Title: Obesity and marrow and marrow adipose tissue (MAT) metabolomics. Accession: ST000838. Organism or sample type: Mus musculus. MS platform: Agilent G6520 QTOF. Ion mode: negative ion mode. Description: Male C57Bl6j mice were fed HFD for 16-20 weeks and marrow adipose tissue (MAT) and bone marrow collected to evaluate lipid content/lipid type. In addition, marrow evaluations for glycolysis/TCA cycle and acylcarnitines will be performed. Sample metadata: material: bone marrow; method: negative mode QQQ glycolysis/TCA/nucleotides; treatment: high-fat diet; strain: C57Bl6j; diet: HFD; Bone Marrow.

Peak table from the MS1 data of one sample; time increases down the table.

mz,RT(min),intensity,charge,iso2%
172.969,17.00,4.3e3,-,-
476.072,17.00,1.7e3,1,-
103.040,17.03,2.2e3,-,-
145.057,17.03,2.0e3,-,-
179.108,17.03,1.7e3,-,-
686.143,17.05,2.7e3,-,-
173.081,17.07,1.7e3,-,-
112.049,17.12,2.0e3,-,-
116.072,17.15,2.5e3,-,-
156.993,17.15,1.6e3,-,-
718.968,17.15,1.3e3,-,-
719.959,17.17,3.2e3,1,26
681.988,17.18,5.0e3,1,-
563.070,17.18,4.0e3,1,-
636.047,17.18,3.8e3,2,-
651.096,17.18,3.0e3,1,18
494.048,17.18,1.8e3,-,-
628.557,17.18,1.2e3,-,-
717.965,17.20,5.0e3,-,-
703.985,17.20,4.0e3,-,-
635.125,17.20,1.9e3,-,-
741.943,17.20,1.5e3,-,-
130.086,17.23,2.1e3,-,-
327.233,17.23,1.3e3,-,-
111.020,17.23,1.3e3,-,-
132.030,17.25,5.4e3,-,-
686.017,17.25,5.0e3,-,-
174.041,17.25,4.3e3,-,-
328.059,17.25,3.0e3,-,-
92.928,17.25,2.9e3,-,-
723.972,17.25,2.9e3,-,-
282.039,17.25,2.7e3,-,-
650.040,17.25,2.7e3,-,-
318.076,17.25,2.2e3,-,-
151.027,17.25,1.9e3,-,-
94.925,17.25,1.9e3,-,-
761.940,17.25,1.5e3,-,-
308.076,17.25,1.5e3,-,-
198.894,17.25,1.3e3,-,-
707.998,17.25,1.2e3,-,-
140.012,17.27,3.0e3,-,-
688.010,17.27,2.3e3,-,-
257.938,17.27,2.2e3,-,-
739.949,17.27,1.9e3,-,-
212.955,17.27,1.6e3,-,-
710.039,17.27,1.5e3,-,-
235.994,17.27,1.4e3,-,-
236.989,17.28,6.2e3,1,-
800.036,17.28,2.5e3,-,-
279.036,17.30,2.7e3,-,-
816.008,17.30,1.4e3,-,-
837.988,17.30,1.3e3,-,-
289.018,17.32,4.3e3,-,-
308.994,17.32,3.0e3,-,-
304.993,17.32,2.6e3,-,-
228.929,17.32,2.0e3,-,-
235.991,17.32,1.4e3,-,-
230.924,17.32,1.3e3,-,-
119.018,17.33,3.2e3,-,-
170.970,17.33,3.1e3,-,-
154.995,17.33,2.4e3,-,-
687.098,17.33,1.6e3,-,-
72.992,17.33,1.2e3,-,-
190.972,17.35,1.7e3,-,-
244.902,17.37,1.3e3,-,-
665.114,17.38,2.6e3,-,-
642.081,17.38,1.5e3,-,-
147.031,17.38,1.3e3,-,-
609.013,17.40,1.3e3,-,-
646.979,17.40,1.3e3,-,-
557.020,17.40,1.2e3,-,-
640.963,17.42,2.2e3,-,-
573.003,17.42,1.8e3,-,-
595.015,17.42,1.5e3,-,-
698.918,17.42,1.4e3,-,-
642.087,17.42,1.3e3,-,-
530.070,17.43,4.4e3,1,-
660.964,17.43,4.3e3,1,65
558.065,17.43,3.9e3,1,-
624.986,17.43,3.7e3,-,-
676.936,17.43,3.2e3,1,56
463.039,17.45,1.4e3,-,-
425.081,17.47,6.3e3,1,12
560.081,17.47,5.4e3,1,-
598.033,17.47,1.3e3,-,-
309.108,17.50,3.1e3,-,-
822.106,17.50,2.7e3,1,18
391.572,17.50,1.3e3,-,-
806.132,17.52,2.4e3,1,-
633.087,17.53,2.5e3,-,-
610.060,17.53,2.4e3,-,-
247.043,17.55,3.1e3,1,-
626.032,17.55,2.7e3,1,-
917.830,17.55,2.3e3,3,-
197.808,17.55,2.0e3,-,-
503.274,17.55,1.5e3,-,-
488.282,17.55,1.5e3,-,-
345.091,17.55,1.4e3,-,-
258.924,17.55,1.3e3,-,-
513.297,17.55,1.3e3,-,-
162.839,17.56,2.4e3,-,-
656.044,17.58,5.2e3,1,19
247.041,17.58,3.4e3,1,-
160.842,17.58,2.8e3,-,-
295.094,17.58,2.4e3,1,-
173.003,17.58,1.7e3,-,-
146.046,17.58,1.3e3,-,-
640.069,17.60,3.8e3,-,-
487.284,17.60,3.6e3,-,-
154.946,17.60,2.6e3,-,-
199.000,17.60,2.3e3,-,-
634.077,17.60,2.0e3,1,-
166.975,17.60,1.6e3,-,-
489.278,17.61,2.0e3,1,-
208.934,17.63,2.6e3,-,-
200.057,17.63,1.4e3,-,-
395.088,17.65,2.3e3,1,-
470.257,17.65,1.5e3,-,-
138.980,17.65,1.5e3,-,-
359.123,17.66,3.5e3,-,-
96.969,17.66,2.7e3,-,-
286.965,17.66,1.5e3,-,-
313.046,17.70,1.5e3,-,-
392.114,17.70,1.4e3,-,-
195.811,17.71,1.6e3,-,-
438.077,17.71,1.4e3,2,-
664.121,17.73,5.2e3,1,9
286.913,17.75,3.2e3,1,51
325.020,17.75,2.2e3,-,-
192.987,17.75,1.5e3,-,-
230.964,17.75,1.5e3,-,-
210.937,17.75,1.3e3,-,-
364.898,17.76,1.3e3,-,-
228.965,17.78,2.9e3,-,-
307.080,17.78,1.9e3,-,-
306.932,17.80,3.9e3,-,-
399.026,17.80,2.4e3,1,-
244.939,17.80,2.0e3,-,-
380.980,17.80,1.8e3,-,-
343.022,17.81,6.0e3,-,-
273.038,17.81,5.0e3,-,-
290.957,17.81,3.8e3,-,-
212.963,17.81,3.0e3,-,-
455.086,17.81,2.5e3,1,-
554.115,17.83,3.7e3,1,-
493.065,17.83,2.2e3,-,-
249.978,17.83,2.1e3,-,-
504.080,17.83,1.9e3,1,-
268.976,17.85,3.1e3,-,-
401.025,17.85,1.8e3,-,-
431.035,17.85,1.3e3,-,-
404.046,17.86,2.1e3,-,-
371.006,17.86,1.3e3,-,-
384.982,17.86,1.3e3,-,-
480.069,17.88,4.7e3,-,-
398.017,17.88,2.7e3,-,-
341.002,17.88,1.6e3,-,-
286.969,17.88,1.4e3,-,-
306.986,17.88,1.3e3,-,-
419.018,17.90,3.5e3,-,-
364.938,17.90,3.4e3,-,-
363.008,17.90,3.3e3,-,-
118.943,17.91,5.1e3,-,-
330.894,17.91,2.4e3,-,-
270.965,17.91,1.4e3,-,-
387.002,17.93,3.6e3,1,-
194.927,17.93,2.5e3,-,-
348.962,17.93,2.5e3,-,-
254.904,17.93,1.6e3,-,-
424.960,17.93,1.4e3,-,-
96.965,17.96,6.1e3,-,-
378.971,17.96,3.0e3,-,-
394.950,17.98,3.8e3,-,-
408.981,17.98,1.5e3,-,-
337.000,17.98,1.4e3,-,-
188.964,18.00,3.8e3,-,-
332.958,18.00,2.5e3,-,-
494.996,18.00,2.4e3,-,-
578.901,18.00,1.4e3,-,-
519.050,18.00,1.4e3,-,-
326.912,18.00,1.3e3,-,-
230.936,18.00,1.3e3,-,-
458.956,18.01,5.3e3,1,23
442.981,18.01,4.4e3,-,-
78.959,18.01,4.1e3,-,-
168.991,18.01,3.2e3,-,-
288.950,18.01,1.8e3,-,-
435.120,18.03,4.3e3,-,-
478.986,18.03,3.5e3,1,-
472.979,18.03,2.3e3,-,-
316.982,18.03,2.2e3,-,-
324.945,18.03,1.8e3,-,-
630.108,18.03,1.7e3,-,-
493.029,18.05,4.2e3,1,-
122.025,18.05,3.6e3,-,-
621.016,18.05,2.7e3,1,-
605.042,18.05,2.4e3,-,-
457.005,18.05,2.3e3,-,-
166.016,18.05,1.9e3,-,-
280.024,18.05,1.5e3,-,-
669.051,18.06,5.9e3,-,-
398.958,18.06,5.3e3,-,-
434.918,18.06,2.2e3,-,-
402.981,18.06,2.0e3,-,-
630.100,18.06,1.7e3,-,-
509.124,18.06,1.6e3,2,-
427.011,18.06,1.6e3,-,-
196.062,18.06,1.4e3,-,-
436.916,18.06,1.3e3,-,-
304.064,18.08,5.0e3,-,-
418.945,18.08,4.4e3,-,-
437.080,18.08,1.6e3,-,-
317.979,18.08,1.4e3,-,-
684.040,18.11,3.3e3,-,-
236.024,18.11,2.9e3,-,-
668.066,18.11,2.8e3,-,-
708.048,18.11,2.3e3,-,-
470.144,18.11,2.0e3,1,-
692.076,18.11,1.9e3,-,-
782.383,18.11,1.5e3,3,-
373.103,18.15,2.4e3,-,-
108.902,18.15,1.5e3,-,-
681.113,18.15,1.4e3,1,-
286.913,18.16,4.0e3,-,-
645.099,18.16,3.8e3,-,-
208.935,18.16,3.5e3,-,-
288.912,18.16,1.7e3,-,-
210.932,18.16,1.7e3,-,-
110.899,18.16,1.3e3,-,-
492.045,18.16,1.3e3,-,-
380.004,18.18,6.4e3,-,-
360.003,18.18,4.4e3,-,-
344.030,18.18,3.6e3,-,-
400.023,18.18,3.4e3,-,-
381.998,18.18,3.3e3,-,-
397.973,18.18,3.3e3,-,-
162.840,18.18,1.6e3,-,-
197.808,18.18,1.3e3,-,-
160.842,18.19,1.7e3,-,-
489.282,18.19,1.6e3,-,-
683.059,18.19,1.4e3,-,-
667.081,18.19,1.3e3,-,-
247.041,18.23,3.0e3,1,-
707.066,18.23,2.7e3,-,-
691.089,18.23,2.3e3,-,-
489.276,18.23,1.3e3,-,-
330.063,18.24,4.7e3,-,-
337.056,18.26,1.7e3,-,-
121.030,18.28,4.0e3,1,-
457.948,18.28,2.0e3,-,-
719.354,18.28,1.7e3,3,-
1079.535,18.28,1.7e3,2,-
165.020,18.29,3.9e3,-,-
441.973,18.29,3.2e3,1,-
466.015,18.29,2.3e3,-,-
385.015,18.29,2.2e3,-,-
479.945,18.29,1.8e3,1,-
444.030,18.31,4.4e3,1,-
450.035,18.31,2.6e3,-,-
477.948,18.31,2.1e3,-,-
481.988,18.31,1.9e3,1,37
805.010,18.31,1.6e3,1,79
773.061,18.31,1.3e3,1,109
692.078,18.31,1.3e3,-,-
493.922,18.31,1.2e3,-,-
753.068,18.33,3.0e3,1,14
789.035,18.33,2.5e3,1,91
360.076,18.33,2.0e3,-,-
426.024,18.33,1.9e3,-,-
769.032,18.33,1.8e3,-,-
746.092,18.33,1.3e3,-,-
708.138,18.34,5.4e3,-,-
428.060,18.34,4.1e3,1,-
134.047,18.34,2.6e3,-,-
1078.136,18.34,2.5e3,1,-
386.013,18.34,1.8e3,-,-
1100.122,18.34,1.4e3,1,-
516.056,18.36,4.6e3,1,9
1062.165,18.36,2.1e3,1,-
717.083,18.36,1.7e3,-,-
1040.139,18.38,1.4e3,1,-
502.011,18.39,6.0e3,1,16
652.104,18.39,2.4e3,-,-
1034.126,18.39,2.0e3,1,40
306.571,18.41,2.4e3,-,-
653.135,18.41,1.8e3,-,-
1056.108,18.41,1.4e3,-,-
559.070,18.41,1.3e3,-,-
304.049,18.43,4.7e3,-,-
1018.151,18.43,3.2e3,1,37
338.050,18.43,1.9e3,-,-
1002.176,18.43,1.7e3,1,-
272.090,18.44,4.5e3,1,-
306.568,18.44,1.7e3,-,-
482.102,18.44,1.3e3,-,-
687.059,18.46,6.0e3,1,30
655.112,18.46,4.3e3,1,16
604.073,18.48,5.1e3,1,-
709.045,18.49,2.7e3,1,36
626.042,18.49,1.5e3,-,-
810.742,18.51,5.0e3,3,-
607.804,18.51,1.6e3,2,-
777.718,18.51,1.3e3,3,-
668.792,18.53,1.7e3,2,-
608.056,18.54,2.1e3,2,-
210.932,18.54,1.9e3,-,-
669.110,18.56,1.5e3,-,-
458.183,18.58,3.9e3,1,-
781.353,18.58,1.8e3,2,-
551.773,18.59,3.4e3,2,-
360.002,18.61,6.2e3,1,12
211.001,18.61,5.5e3,-,-
667.081,18.61,2.9e3,1,-
453.937,18.61,1.7e3,-,-
401.993,18.61,1.3e3,-,-
344.029,18.63,5.1e3,-,-
400.023,18.63,3.7e3,1,-
683.055,18.63,2.8e3,1,22
417.962,18.63,2.2e3,-,-
455.931,18.63,1.7e3,-,-
208.935,18.64,4.5e3,-,-
501.267,18.64,1.4e3,-,-
457.972,18.64,1.3e3,-,-
339.034,18.66,1.4e3,-,-
162.839,18.68,2.6e3,-,-
325.022,18.68,2.5e3,-,-
407.282,18.68,1.2e3,-,-
247.043,18.69,3.8e3,1,-
461.271,18.69,2.5e3,1,46
345.091,18.69,1.6e3,-,-
199.806,18.71,1.5e3,-,-
364.891,18.71,1.4e3,1,60
160.843,18.73,2.6e3,-,-
489.280,18.73,2.1e3,1,-
470.257,18.74,1.6e3,1,68
258.922,18.74,1.5e3,-,-
488.281,18.74,1.5e3,-,-
195.811,18.76,2.1e3,-,-
336.900,18.76,1.5e3,-,-
513.299,18.76,1.3e3,-,-
487.285,18.78,3.9e3,-,-
288.911,18.78,2.6e3,-,-
197.809,18.78,2.6e3,-,-
108.902,18.78,2.4e3,-,-
867.873,18.78,1.9e3,2,-
503.278,18.78,1.8e3,-,-
894.853,18.78,1.5e3,-,-
875.865,18.79,3.4e3,2,-
883.849,18.79,2.3e3,2,-
233.925,18.79,1.9e3,-,-
110.899,18.79,1.8e3,-,-
274.053,18.79,1.3e3,-,-
310.903,18.79,1.3e3,-,-
288.913,18.81,2.4e3,-,-
327.018,18.81,1.3e3,-,-
286.913,18.82,5.7e3,-,-
400.008,18.82,1.3e3,-,-
307.080,18.84,1.9e3,-,-
924.851,18.84,1.3e3,2,-
307.082,18.86,2.3e3,-,-
564.594,18.86,1.6e3,-,-
894.878,18.87,3.2e3,2,-
913.858,18.87,2.2e3,2,-
482.010,18.87,1.7e3,-,-
497.984,18.87,1.7e3,-,-
460.029,18.89,3.2e3,1,-
312.890,18.89,2.5e3,-,-
294.882,18.89,1.6e3,-,-
905.872,18.89,1.6e3,2,-
914.859,18.91,1.5e3,1,48
170.902,18.92,2.1e3,-,-
291.030,18.92,1.5e3,-,-
134.922,18.97,1.7e3,-,-
999.087,19.01,2.2e3,-,-
488.795,19.01,2.1e3,-,-
999.494,19.01,1.7e3,-,-
428.852,19.01,1.5e3,-,-
118.952,19.01,1.4e3,-,-
707.927,19.02,3.8e3,-,-
998.893,19.02,1.7e3,1,-
999.698,19.02,1.2e3,-,-
995.897,19.04,1.5e3,-,-
825.751,19.06,5.3e3,-,-
826.748,19.06,5.2e3,-,-
999.095,19.06,1.9e3,1,-
999.291,19.06,1.8e3,-,-
178.973,19.06,1.4e3,-,-
708.070,19.07,4.1e3,-,-
707.785,19.07,2.9e3,-,-
134.926,19.07,1.6e3,-,-
708.213,19.09,2.9e3,-,-
708.351,19.09,1.9e3,-,-
996.098,19.09,1.4e3,-,-
991.102,19.11,5.2e3,-,-
291.034,19.11,1.7e3,-,-
492.794,19.11,1.4e3,-,-
368.836,19.12,3.3e3,-,-
78.959,19.16,3.3e3,-,-
602.747,19.21,1.4e3,-,-
586.772,19.22,3.2e3,-,-
